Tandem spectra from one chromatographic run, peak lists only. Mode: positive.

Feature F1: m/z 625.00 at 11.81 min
#Mass  Abundance [%]
201.0460  100
279.0933  95
100.0757  73
443.3351  50
124.0871  50
98.9621  46
457.3482  42
487.3591  35
413.3240  33
501.3752  30
399.3101  29
301.0745  26
573.4732  26
284.2948  24
531.3861  20
406.3285  20
229.1417  17
429.3184  16

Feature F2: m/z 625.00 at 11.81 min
#Mass  Abundance [%]
201.0465  100
279.0937  100
100.0760  65
443.3342  44
457.3496  40
98.9619  39
124.0866  37
413.3223  33
573.4751  28
301.0745  26
399.3083  25
487.3613  24
501.3786  19
283.2648  19
531.3862  17
228.2315  17
406.3300  16
284.2962  15

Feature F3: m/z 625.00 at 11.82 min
#Mass  Abundance [%]
279.0938  100
201.0461  89
100.0756  58
98.9614  36
124.0866  34
443.3333  34
573.4727  31
457.3499  31
487.3611  28
301.0752  26
413.3238  26
399.3079  21
228.2320  20
501.3770  19
455.3351  17
283.2638  16
229.1425  15
280.0966  14

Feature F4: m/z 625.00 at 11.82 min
#Mass  Abundance [%]
279.0938  100
201.0465  83
100.0758  68
124.0869  48
443.3333  43
98.9617  38
457.3490  36
455.3359  33
487.3622  31
573.4717  30
413.3220  29
399.3099  27
228.2325  25
411.3082  25
501.3759  23
301.0748  23
283.2638  23
479.2631  21

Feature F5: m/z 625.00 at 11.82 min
#Mass  Abundance [%]
279.0936  100
201.0467  100
100.0758  67
443.3331  43
455.3352  41
457.3486  37
98.9614  37
124.0872  36
413.3242  30
301.0751  28
487.3597  26
228.2325  26
501.3759  25
499.3622  25
411.3077  24
573.4725  23
399.3099  22
543.3882  18

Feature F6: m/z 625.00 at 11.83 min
#Mass  Abundance [%]
279.0928  100
201.0467  97
100.0754  59
455.3343  55
124.0871  46
457.3488  41
443.3339  40
499.3601  38
98.9617  36
487.3616  32
413.3234  29
283.2638  28
501.3738  24
301.0739  24
228.2327  23
411.3075  22
399.3055  21
543.3851  21

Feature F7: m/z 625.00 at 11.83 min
#Mass  Abundance [%]
279.0936  100
201.0462  94
100.0760  68
455.3337  49
98.9614  46
457.3495  43
499.3601  42
124.0870  42
443.3327  41
487.3598  32
413.3250  30
399.3081  28
501.3744  27
301.0760  26
411.3077  22
543.3860  22
283.2634  22
229.1418  17

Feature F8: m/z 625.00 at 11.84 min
#Mass  Abundance [%]
201.0464  100
279.0936  95
100.0762  65
455.3349  52
124.0875  51
443.3340  47
457.3484  47
98.9617  40
499.3614  39
413.3230  31
543.3871  26
399.3093  25
283.2643  24
487.3564  23
301.0759  20
411.3084  18
531.3867  18
229.1417  18

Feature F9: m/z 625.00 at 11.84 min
#Mass  Abundance [%]
100.0763  100
279.0936  67
201.0471  59
98.9620  55
124.0878  45
58.0285  31
69.9946  30
457.3525  27
455.3351  27
499.3648  24
443.3353  23
301.0774  17
399.3091  17
413.3249  16
229.1418  15
100.9572  15
487.3597  15
124.9652  14

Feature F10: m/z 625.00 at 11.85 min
#Mass  Abundance [%]
279.0938  100
201.0464  93
100.0759  68
124.0876  44
443.3338  39
559.1290  37
457.3487  33
98.9611  33
499.3606  29
413.3237  28
487.3608  27
301.0752  25
399.3074  24
455.3330  23
531.3868  18
501.3745  18
479.2628  17
429.3205  16

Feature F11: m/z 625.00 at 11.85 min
#Mass  Abundance [%]
279.0931  100
201.0463  84
559.1310  78
100.0762  60
124.0875  43
443.3342  39
457.3494  32
98.9616  30
560.1314  30
487.3589  27
301.0763  25
399.3107  25
413.3234  22
499.3607  22
561.1266  20
229.1414  20
501.3733  19
471.3670  18

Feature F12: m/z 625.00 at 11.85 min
#Mass  Abundance [%]
559.1306  100
279.0933  58
201.0461  54
560.1315  42
100.0760  38
561.1295  27
124.0875  26
443.3333  25
457.3504  23
98.9618  22
413.3241  18
301.0754  16
487.3587  15
399.3076  14
501.3762  12
471.3667  11
229.1416  11
280.0972  10

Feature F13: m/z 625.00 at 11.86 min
#Mass  Abundance [%]
559.1310  100
560.1318  47
561.1296  32
279.0932  30
201.0462  29
100.0755  19
443.3348  15
124.0871  13
457.3500  10
98.9617  10
562.1313  10
413.3232  9
399.3089  9
301.0762  9
487.3607  8
355.0710  6
471.3651  6
267.0008  6

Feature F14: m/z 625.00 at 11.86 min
#Mass  Abundance [%]
559.1305  100
560.1311  47
561.1303  34
279.0937  18
201.0466  17
100.0756  11
562.1302  9
443.3348  8
124.0869  7
355.0702  7
457.3484  6
281.0520  6
266.9995  6
98.9615  6
487.3597  5
301.0758  5
413.3245  5
471.3651  4

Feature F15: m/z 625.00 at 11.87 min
#Mass  Abundance [%]
559.1304  100
560.1311  49
561.1291  35
279.0935  12
201.0465  10
562.1289  10
355.0703  8
100.0760  8
281.0522  7
266.9993  7
443.3327  5
124.0867  5
98.9616  4
457.3499  4
207.0325  4
487.3626  4
413.3243  3
471.3653  3

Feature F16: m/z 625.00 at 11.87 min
#Mass  Abundance [%]
559.1306  100
560.1309  50
561.1292  35
562.1301  11
279.0937  8
201.0460  8
281.0509  8
266.9990  7
355.0696  7
100.0761  6
124.0867  4
563.1274  4
207.0331  4
443.3344  4
457.3478  3
371.1026  3
98.9618  3
399.3087  2

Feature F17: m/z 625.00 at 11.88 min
#Mass  Abundance [%]
559.1304  100
560.1311  47
561.1290  35
562.1292  12
355.0697  8
281.0510  8
266.9991  7
279.0936  6
201.0466  6
100.0761  4
207.0331  4
563.1277  4
443.3361  3
124.0864  2
371.1006  2
457.3504  2
98.9617  2

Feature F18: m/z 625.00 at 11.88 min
#Mass  Abundance [%]
559.1306  100
560.1313  50
561.1295  35
562.1296  12
355.0699  8
281.0514  8
266.9991  7
279.0938  5
201.0466  5
207.0326  4
563.1276  4
100.0760  3
371.1008  3
124.0878  3
443.3362  2
356.0712  2
223.0642  2
98.9623  2

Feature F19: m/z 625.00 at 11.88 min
#Mass  Abundance [%]
559.1309  100
560.1317  49
561.1295  35
562.1297  12
355.0700  8
266.9995  8
281.0510  8
279.0935  5
207.0320  5
201.0462  4
563.1279  4
371.1014  3
100.0759  3
223.0640  2
356.0712  2

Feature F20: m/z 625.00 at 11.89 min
#Mass  Abundance [%]
559.1306  100
560.1313  48
561.1290  35
562.1296  12
266.9992  8
355.0699  8
281.0512  7
207.0331  4
201.0466  4
563.1277  4
279.0928  4
371.1017  3
100.0758  2
356.0713  2
559.3701  2
223.0640  2
443.3346  2

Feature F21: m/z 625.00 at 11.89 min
#Mass  Abundance [%]
559.1309  100
560.1316  49
561.1294  35
562.1295  12
266.9994  8
355.0696  8
281.0514  8
279.0935  5
207.0325  5
201.0465  4
563.1271  4
371.1008  3
100.0762  3
559.3705  2
356.0707  2
223.0644  2

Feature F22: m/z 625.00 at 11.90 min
#Mass  Abundance [%]
559.1305  100
560.1313  49
561.1292  35
562.1292  12
355.0693  8
266.9994  8
281.0510  8
201.0463  5
279.0941  5
207.0325  5
563.1262  4
371.1011  3
100.0760  3
223.0639  2
559.3705  2
356.0708  2
443.3349  2

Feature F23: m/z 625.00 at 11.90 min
#Mass  Abundance [%]
559.1306  100
560.1309  49
561.1293  35
562.1299  13
355.0695  8
266.9995  8
281.0510  7
279.0927  5
201.0463  5
563.1282  4
207.0325  4
100.0756  3
371.1010  3
356.0703  2
223.0643  2
443.3330  2

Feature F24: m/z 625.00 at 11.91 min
#Mass  Abundance [%]
559.1306  100
560.1314  49
561.1293  36
562.1299  12
266.9996  8
281.0506  8
355.0699  8
279.0936  6
201.0461  5
207.0330  5
563.1284  4
100.0760  3
371.1017  3
356.0712  2
124.0873  2
223.0647  2
443.3339  2

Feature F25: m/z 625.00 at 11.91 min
#Mass  Abundance [%]
559.1303  100
560.1309  48
561.1288  35
562.1290  12
355.0691  8
281.0515  8
266.9996  8
201.0462  7
279.0929  7
100.0758  4
207.0326  4
563.1290  4
371.1020  3
124.0863  3
443.3323  3
494.5641  2
356.0710  2
223.0644  2

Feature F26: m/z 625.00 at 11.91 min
#Mass  Abundance [%]
559.1312  100
560.1318  48
561.1295  35
562.1310  12
279.0935  10
201.0468  9
355.0699  8
266.9991  8
281.0509  7
100.0760  6
443.3344  4
207.0322  4
124.0877  4
563.1279  4
413.3245  3
457.3499  3
371.1016  3
487.3615  3

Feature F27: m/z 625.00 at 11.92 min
#Mass  Abundance [%]
559.1309  100
560.1316  48
561.1290  34
279.0935  14
201.0468  14
562.1293  10
100.0758  9
124.0872  7
443.3353  7
281.0522  7
267.0002  7
355.0695  6
98.9618  5
487.3600  5
457.3491  4
301.0757  4
207.0328  4
399.3077  4

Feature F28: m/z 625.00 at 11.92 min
#Mass  Abundance [%]
559.1306  100
560.1315  47
561.1292  31
279.0931  29
201.0462  25
100.0759  18
124.0873  13
443.3354  12
562.1308  9
457.3509  9
98.9617  8
399.3074  7
413.3240  7
487.3617  7
267.0008  7
301.0738  6
355.0698  6
281.0517  6

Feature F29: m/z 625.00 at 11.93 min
#Mass  Abundance [%]
559.1307  100
201.0461  51
279.0934  50
560.1315  41
100.0760  36
561.1298  29
124.0872  26
443.3332  22
98.9617  16
413.3240  16
457.3491  16
487.3602  15
301.0754  15
310.3111  14
427.3405  12
399.3050  10
121.1014  9
229.1420  9

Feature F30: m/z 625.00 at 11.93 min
#Mass  Abundance [%]
201.0465  100
279.0932  95
559.1320  82
100.0762  78
124.0873  48
443.3344  44
310.3109  42
457.3514  36
98.9615  33
487.3601  31
560.1321  31
135.1173  31
301.0770  29
413.3222  29
399.3092  27
95.0855  26
275.2737  25
293.2853  21

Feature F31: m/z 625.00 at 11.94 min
#Mass  Abundance [%]
279.0932  100
201.0467  99
100.0757  73
310.3104  54
124.0871  49
443.3348  42
457.3495  36
98.9620  35
275.2739  31
301.0770  29
559.1309  29
135.1170  29
121.1012  28
97.1017  28
487.3603  28
413.3220  27
95.0861  27
109.1023  24

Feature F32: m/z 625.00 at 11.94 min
#Mass  Abundance [%]
201.0463  100
279.0934  100
100.0757  81
310.3101  65
443.3340  44
124.0868  43
98.9616  37
275.2727  35
97.1013  34
95.0861  34
457.3510  33
293.2847  33
487.3616  33
121.1006  32
135.1165  31
603.4436  28
301.0758  28
109.1015  26

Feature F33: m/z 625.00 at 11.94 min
#Mass  Abundance [%]
279.0933  100
201.0468  98
100.0764  79
310.3110  69
603.4441  48
135.1175  42
275.2735  41
443.3340  41
124.0870  39
95.0851  37
97.1015  35
457.3503  34
98.9621  32
293.2834  32
121.1011  30
301.0770  28
109.1007  28
427.3398  27

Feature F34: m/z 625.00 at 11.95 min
#Mass  Abundance [%]
201.0462  100
279.0935  95
310.3106  77
100.0758  73
603.4453  64
124.0876  47
443.3353  45
427.3406  44
135.1176  43
97.1017  39
275.2738  37
559.4194  36
95.0855  35
121.1017  35
457.3490  33
293.2841  31
487.3622  28
83.0859  27

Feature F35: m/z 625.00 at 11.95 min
#Mass  Abundance [%]
201.0463  100
279.0927  99
603.4439  88
100.0758  83
559.4188  59
310.3113  57
427.3393  49
124.0867  42
443.3340  42
383.3125  35
457.3497  35
121.1010  34
487.3608  33
95.0859  33
515.3916  33
301.0762  33
98.9619  31
275.2738  31

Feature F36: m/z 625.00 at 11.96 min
#Mass  Abundance [%]
603.4442  100
279.0938  89
201.0468  86
559.4179  77
100.0761  74
427.3390  67
383.3135  63
515.3923  57
471.3655  56
124.0875  45
310.3109  44
443.3340  43
98.9614  30
487.3611  30
457.3499  28
604.4467  27
301.0758  26
95.0860  25

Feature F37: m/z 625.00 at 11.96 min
#Mass  Abundance [%]
603.4439  100
201.0466  100
559.4174  97
427.3391  94
279.0935  87
471.3647  86
515.3915  83
100.0760  73
383.3127  73
124.0872  41
443.3333  41
98.9613  34
457.3492  33
413.3242  33
560.4216  30
604.4474  29
487.3596  27
310.3102  26

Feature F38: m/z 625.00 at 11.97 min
#Mass  Abundance [%]
559.4172  100
427.3382  100
471.3651  99
515.3912  98
383.3123  88
603.4436  86
279.0930  83
201.0459  83
100.0756  61
124.0865  41
443.3351  36
457.3497  29
560.4222  28
487.3589  27
98.9612  26
516.3963  24
413.3244  24
301.0763  23

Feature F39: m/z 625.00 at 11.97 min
#Mass  Abundance [%]
427.3389  100
471.3652  98
515.3920  97
559.4174  85
279.0934  71
383.3135  69
201.0467  65
603.4439  48
100.0757  47
124.0865  30
443.3344  29
457.3503  24
516.3958  23
487.3599  22
428.3437  22
472.3688  21
560.4209  21
98.9617  20

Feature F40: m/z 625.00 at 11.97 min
#Mass  Abundance [%]
471.3649  100
427.3388  97
515.3912  88
559.4175  60
383.3125  58
201.0464  57
279.0931  55
100.0760  38
603.4449  31
124.0870  28
443.3338  24
472.3690  23
516.3948  22
457.3503  21
98.9615  19
428.3444  18
301.0758  16
399.3102  16

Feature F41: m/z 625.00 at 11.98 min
#Mass  Abundance [%]
471.3658  100
427.3392  90
515.3917  79
279.0936  54
201.0465  52
559.4171  44
383.3123  41
100.0760  34
124.0870  23
472.3705  21
443.3316  21
457.3499  18
98.9623  17
428.3421  17
516.3953  17
603.4439  16
487.3590  15
301.0752  14

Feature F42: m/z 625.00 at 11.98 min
#Mass  Abundance [%]
471.3653  100
427.3386  90
515.3911  71
279.0934  56
201.0460  51
100.0759  39
383.3122  39
559.4173  37
124.0871  23
443.3336  23
472.3685  20
457.3482  19
98.9617  17
487.3596  16
428.3429  16
413.3242  15
516.3951  14
399.3079  13

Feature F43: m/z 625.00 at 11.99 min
#Mass  Abundance [%]
471.3651  100
427.3392  87
279.0935  69
515.3918  65
201.0463  57
100.0762  45
124.0871  32
383.3122  30
443.3349  27
559.4183  24
472.3701  21
457.3500  21
301.0759  19
487.3599  18
413.3225  18
98.9620  17
428.3435  16
516.3959  15

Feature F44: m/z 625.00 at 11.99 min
#Mass  Abundance [%]
471.3652  100
427.3381  94
201.0461  93
279.0933  91
515.3919  62
100.0758  61
124.0870  42
443.3355  38
383.3134  36
457.3501  31
487.3603  29
98.9617  28
413.3241  23
399.3080  22
301.0761  21
472.3686  20
559.4189  20
428.3419  17

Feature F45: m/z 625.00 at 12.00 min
#Mass  Abundance [%]
279.0934  100
201.0460  91
471.3658  76
427.3396  65
100.0761  61
124.0869  41
515.3911  41
443.3355  36
301.0768  29
457.3490  28
487.3613  28
98.9620  26
383.3152  26
413.3228  23
399.3087  20
501.3759  20
229.1409  17
531.3847  15

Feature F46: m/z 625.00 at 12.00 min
#Mass  Abundance [%]
279.0944  100
201.0469  86
100.0758  51
471.3659  45
427.3398  43
124.0869  37
443.3349  35
457.3517  24
515.3907  24
98.9618  23
301.0754  22
413.3237  22
487.3607  20
399.3079  18
429.3217  16
501.3789  16
229.1416  15
280.0998  14

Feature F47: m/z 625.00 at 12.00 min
#Mass  Abundance [%]
279.0936  100
201.0460  97
100.0757  64
124.0869  41
443.3350  41
471.3658  30
457.3501  30
98.9611  28
427.3402  28
487.3602  28
399.3080  26
301.0757  25
413.3243  21
229.1414  18
501.3791  17
383.3134  16
280.0951  15
515.3914  15

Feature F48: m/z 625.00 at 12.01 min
#Mass  Abundance [%]
279.0940  100
201.0467  98
100.0761  63
124.0872  42
443.3337  39
487.3606  28
98.9622  27
301.0757  27
457.3514  26
413.3238  22
399.3086  22
471.3676  20
427.3387  18
429.3200  17
501.3754  16
229.1421  15
341.3050  14
531.3865  14

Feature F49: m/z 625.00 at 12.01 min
#Mass  Abundance [%]
279.0933  100
201.0464  94
100.0755  67
124.0871  45
443.3347  41
457.3508  31
98.9618  29
301.0760  27
399.3076  27
487.3609  23
413.3239  22
229.1406  20
531.3878  17
427.3390  17
473.3456  16
501.3772  16
341.3047  15
284.2956  14

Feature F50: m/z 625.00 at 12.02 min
#Mass  Abundance [%]
279.0945  100
201.0470  95
100.0754  57
124.0875  39
443.3337  39
457.3518  30
487.3595  28
98.9621  27
399.3079  24
301.0763  24
413.3232  23
284.2960  17
229.1419  14
341.3047  14
319.2246  14
427.3417  12
429.3181  12
280.0977  12

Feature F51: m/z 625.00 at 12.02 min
#Mass  Abundance [%]
279.0936  100
201.0465  95
100.0763  72
124.0868  44
443.3343  39
457.3520  33
487.3600  31
98.9622  29
413.3234  27
301.0753  24
399.3083  24
229.1408  18
429.3211  18
284.2948  18
501.3739  16
148.0874  15
531.3870  13
479.2629  12

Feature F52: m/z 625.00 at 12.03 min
#Mass  Abundance [%]
100.0757  100
279.0940  69
201.0468  58
124.0872  43
98.9614  42
58.0291  31
443.3356  26
69.9936  26
457.3511  21
301.0760  20
487.3628  16
284.2948  16
399.3092  15
91.0546  14
58.0652  14
229.1419  14
83.0606  13
70.9925  12

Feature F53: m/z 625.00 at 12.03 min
#Mass  Abundance [%]
201.0462  100
279.0933  96
100.0757  58
124.0870  42
443.3351  38
487.3605  30
457.3488  29
284.2961  25
98.9619  24
413.3228  24
399.3099  24
301.0749  22
501.3777  16
531.3876  15
280.0980  15
229.1418  14
429.3206  14
473.3444  12

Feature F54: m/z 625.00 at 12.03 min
#Mass  Abundance [%]
279.0936  100
201.0468  92
100.0755  60
124.0870  43
443.3337  33
98.9621  27
457.3499  26
301.0757  25
487.3594  24
413.3251  21
399.3078  20
280.0983  16
284.2944  16
229.1421  16
501.3789  16
429.3186  16
531.3861  14
383.3153  14

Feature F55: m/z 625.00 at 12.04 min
#Mass  Abundance [%]
279.0941  100
201.0465  89
100.0756  62
443.3352  44
124.0870  40
457.3510  30
98.9621  28
413.3244  24
399.3079  23
487.3587  22
301.0754  22
284.2947  16
229.1419  16
280.0970  15
429.3196  14
531.3829  14
319.2271  14
501.3781  13

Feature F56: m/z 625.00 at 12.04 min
#Mass  Abundance [%]
279.0934  100
201.0470  90
100.0759  61
443.3341  42
124.0875  40
457.3512  28
487.3598  28
98.9623  27
399.3083  25
413.3242  21
301.0761  20
229.1410  19
501.3771  17
531.3889  16
473.3485  14
383.3147  14
429.3189  14
280.0982  12

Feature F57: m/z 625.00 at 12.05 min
#Mass  Abundance [%]
279.0932  100
201.0465  87
100.0755  56
124.0870  45
443.3346  41
457.3503  32
399.3086  25
98.9619  25
413.3252  24
487.3601  23
301.0760  23
501.3788  21
229.1429  21
280.0972  17
531.3862  13
383.3123  13
95.0874  12
429.3197  12

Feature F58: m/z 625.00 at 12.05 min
#Mass  Abundance [%]
279.0935  100
201.0460  92
100.0760  63
124.0872  46
443.3345  41
457.3506  31
98.9617  26
399.3083  23
301.0760  22
413.3231  21
229.1432  19
487.3540  17
501.3775  16
280.0974  16
383.3139  14
148.0883  14
496.2948  14
531.3865  14

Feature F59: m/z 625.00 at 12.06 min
#Mass  Abundance [%]
279.0941  100
201.0469  94
100.0759  60
124.0869  46
443.3333  38
487.3627  25
98.9613  24
457.3489  24
301.0759  23
413.3243  20
399.3092  19
496.2951  18
229.1419  15
501.3776  15
280.0964  15
479.2660  14
429.3211  14
383.3135  14

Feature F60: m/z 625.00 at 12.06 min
#Mass  Abundance [%]
279.0939  100
201.0461  83
100.0763  56
124.0872  46
443.3354  34
457.3510  26
301.0752  25
413.3246  24
496.2953  24
98.9623  24
487.3610  24
399.3079  19
501.3760  18
531.3859  16
229.1420  15
479.2639  13
280.0962  13
429.3180  11

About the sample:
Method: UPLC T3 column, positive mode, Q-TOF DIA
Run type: blank
Dataset: CoverCrop RootExudates LCMS/MS DIA
Keywords: cover crops, root exudates
